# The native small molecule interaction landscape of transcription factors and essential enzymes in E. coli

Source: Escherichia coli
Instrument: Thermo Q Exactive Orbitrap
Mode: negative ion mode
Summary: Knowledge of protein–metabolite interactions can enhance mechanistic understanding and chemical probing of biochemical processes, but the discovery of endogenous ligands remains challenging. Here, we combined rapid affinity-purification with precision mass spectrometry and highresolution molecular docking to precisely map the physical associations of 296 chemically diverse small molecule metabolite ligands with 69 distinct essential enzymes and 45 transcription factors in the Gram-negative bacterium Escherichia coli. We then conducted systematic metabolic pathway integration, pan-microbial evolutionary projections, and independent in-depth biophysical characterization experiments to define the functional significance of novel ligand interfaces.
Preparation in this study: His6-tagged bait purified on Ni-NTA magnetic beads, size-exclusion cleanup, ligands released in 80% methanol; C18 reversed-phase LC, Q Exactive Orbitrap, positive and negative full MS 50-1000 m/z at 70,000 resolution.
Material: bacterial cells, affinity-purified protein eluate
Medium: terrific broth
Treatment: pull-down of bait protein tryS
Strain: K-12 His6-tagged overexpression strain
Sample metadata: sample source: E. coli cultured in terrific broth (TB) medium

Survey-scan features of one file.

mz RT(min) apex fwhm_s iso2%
134.060 0.17 1.1e4 8 -
198.076 0.17 1.0e4 10 -
194.977 0.19 1.4e4 32 -
214.152 0.21 9.8e3 18 -
297.959 0.23 1.1e4 12 -
204.970 0.23 1.0e4 8 -
231.848 0.25 1.3e4 21 -
149.096 0.25 1.1e4 40 -
171.977 0.25 9.7e3 15 -
282.947 0.27 1.3e4 46 -
558.779 0.27 8.6e3 10 -
201.131 0.30 1.3e4 36 -
123.055 0.30 1.1e4 14 -
492.808 0.30 1.1e4 36 -
173.100 0.30 9.7e3 8 -
107.049 0.32 1.3e4 46 -
275.880 0.32 1.2e4 36 -
123.027 0.32 1.0e4 13 -
405.285 0.34 1.2e4 8 -
493.806 0.34 1.2e4 9 -
148.039 0.34 1.0e4 22 -
295.227 0.34 1.0e4 10 -
194.833 0.38 1.1e4 10 -
362.891 0.40 1.2e4 15 -
129.029 0.40 1.1e4 14 -
134.060 0.42 1.1e4 32 -
361.863 0.42 9.6e3 17 -
177.902 0.45 1.1e4 15 -
228.087 0.45 9.3e3 15 -
109.064 0.45 9.0e3 9 -
193.910 0.47 1.4e4 40 -
270.904 0.49 1.3e4 22 -
274.887 0.51 1.4e4 27 -
306.849 0.51 1.3e4 12 -
171.977 0.51 1.1e4 10 -
144.029 0.51 9.3e3 15 -
223.864 0.51 8.8e3 15 -
193.050 0.53 1.0e4 35 -
257.175 0.53 9.5e3 9 -
182.930 0.55 8.3e3 18 -
181.122 0.58 1.1e4 24 -
270.252 0.58 9.3e3 8 -
214.152 0.60 1.3e4 21 -
269.103 0.60 1.2e4 9 -
267.160 0.60 1.1e4 12 -
116.893 0.62 1.6e4 46 -
197.909 0.62 1.1e4 17 -
157.097 0.62 8.1e3 10 -
134.023 0.66 1.2e4 21 -
120.080 0.66 1.1e4 12 -
244.985 0.66 1.0e4 26 -
148.039 0.66 9.2e3 9 -
368.871 0.68 1.2e4 15 -
214.188 0.68 1.1e4 21 -
373.818 0.68 9.6e3 6 -
161.060 0.70 1.3e4 26 -
147.044 0.70 1.2e4 46 -
217.853 0.73 2.0e4 45 -
336.815 0.73 1.2e4 15 -
197.987 0.73 1.2e4 46 -
190.980 0.73 9.3e3 23 -
239.165 0.73 9.1e3 9 -
231.849 0.75 1.1e4 14 -
196.082 0.77 1.8e4 46 -
121.069 0.77 1.4e4 23 -
298.247 0.79 1.2e4 17 -
144.991 0.79 1.0e4 14 -
145.040 0.81 1.6e4 33 -
116.024 0.81 1.5e4 21 -
265.144 0.81 1.0e4 6 -
237.149 0.83 1.1e4 13 -
216.853 0.85 7.1e4 44 -
209.066 0.92 8.7e4 5 -
387.187 0.92 6.4e4 6 -
237.061 0.94 1.3e5 5 -
119.975 0.94 1.3e5 5 -
196.024 0.94 1.3e5 6 -
355.161 0.94 1.3e5 5 -
261.061 0.94 1.3e5 5 -
249.061 0.94 1.2e5 6 -
251.077 0.94 1.2e5 5 -
261.098 0.94 1.2e5 7 -
173.008 0.94 1.2e5 5 -
124.039 0.94 1.2e5 7 -
182.081 0.94 1.2e5 7 -
243.051 0.94 1.2e5 6 -
278.995 0.94 1.2e5 6 -
114.018 0.94 1.2e5 8 -
277.093 0.94 1.2e5 5 -
275.077 0.94 1.1e5 4 -
217.035 0.94 1.1e5 5 -
181.013 0.94 1.0e5 7 -
157.013 0.94 1.0e5 6 -
139.002 0.94 1.0e5 7 -
227.055 0.94 1.0e5 6 -
289.093 0.94 1.0e5 5 -
138.055 0.94 9.9e4 5 -
183.029 0.94 9.8e4 6 -
182.008 0.94 9.7e4 5 -
202.071 0.94 9.7e4 5 -
